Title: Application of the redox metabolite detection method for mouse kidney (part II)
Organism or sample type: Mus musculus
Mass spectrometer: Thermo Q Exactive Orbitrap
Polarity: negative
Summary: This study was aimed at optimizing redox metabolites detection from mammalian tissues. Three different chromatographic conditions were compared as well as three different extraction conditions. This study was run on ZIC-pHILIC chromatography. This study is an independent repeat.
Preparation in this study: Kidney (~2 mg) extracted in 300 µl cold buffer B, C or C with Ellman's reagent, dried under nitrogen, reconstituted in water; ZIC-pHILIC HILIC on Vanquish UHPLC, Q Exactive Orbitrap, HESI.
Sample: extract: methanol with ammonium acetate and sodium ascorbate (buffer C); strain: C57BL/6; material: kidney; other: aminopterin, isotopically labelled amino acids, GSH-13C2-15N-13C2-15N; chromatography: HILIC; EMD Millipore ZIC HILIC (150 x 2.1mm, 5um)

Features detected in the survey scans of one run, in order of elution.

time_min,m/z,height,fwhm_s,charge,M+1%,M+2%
2.24,105.019,8.7e4,22,-,-,-
2.24,750.550,8.2e4,10,-,-,-
2.24,153.992,7.7e4,18,-,-,-
2.24,286.166,7.6e4,9,-,-,-
2.25,242.176,4.5e5,8,1,17,-
2.26,277.156,2.4e5,9,1,23,-
2.26,359.187,1.7e5,10,1,35,-
2.26,294.179,1.5e5,68,-,-,-
2.26,303.138,1.2e5,7,-,-,-
2.26,138.020,1.1e5,9,-,-,-
2.26,163.113,1.1e5,16,-,-,-
2.26,872.602,9.8e4,15,-,-,-
2.26,196.098,9.5e4,6,-,-,-
2.26,391.286,8.5e4,10,-,-,-
2.26,107.050,8.5e4,12,-,-,-
2.26,886.559,8.5e4,6,-,-,-
2.26,90.971,8.0e4,13,-,-,-
2.26,373.151,7.6e4,7,-,-,-
2.28,240.124,1.5e5,8,-,-,-
2.28,320.151,1.4e5,7,-,-,-
2.28,207.058,5.7e5,12,1,11,28
2.28,341.281,4.4e5,9,1,30,-
2.28,213.186,1.2e5,18,-,-,-
2.28,362.206,9.1e4,9,-,-,-
2.28,774.547,7.3e4,10,-,-,-
2.28,203.129,7.2e4,10,-,-,-
2.28,615.461,7.2e4,6,-,-,-
2.30,245.096,9.3e4,8,-,-,-
2.31,398.102,3.1e5,7,1,12,27
2.31,159.103,2.4e5,16,-,-,-
2.31,313.119,2.2e5,9,-,-,-
2.31,256.155,2.1e5,9,-,-,-
2.31,840.545,9.5e4,12,-,-,-
2.33,136.040,2.3e5,9,-,-,-
2.33,102.056,1.6e5,23,-,-,-
2.33,239.140,1.3e5,35,-,-,-
2.33,145.123,9.0e4,13,-,-,-
2.33,221.155,8.8e4,10,-,-,-
2.33,254.013,8.6e4,6,-,-,-
2.33,242.013,8.2e4,7,-,-,-
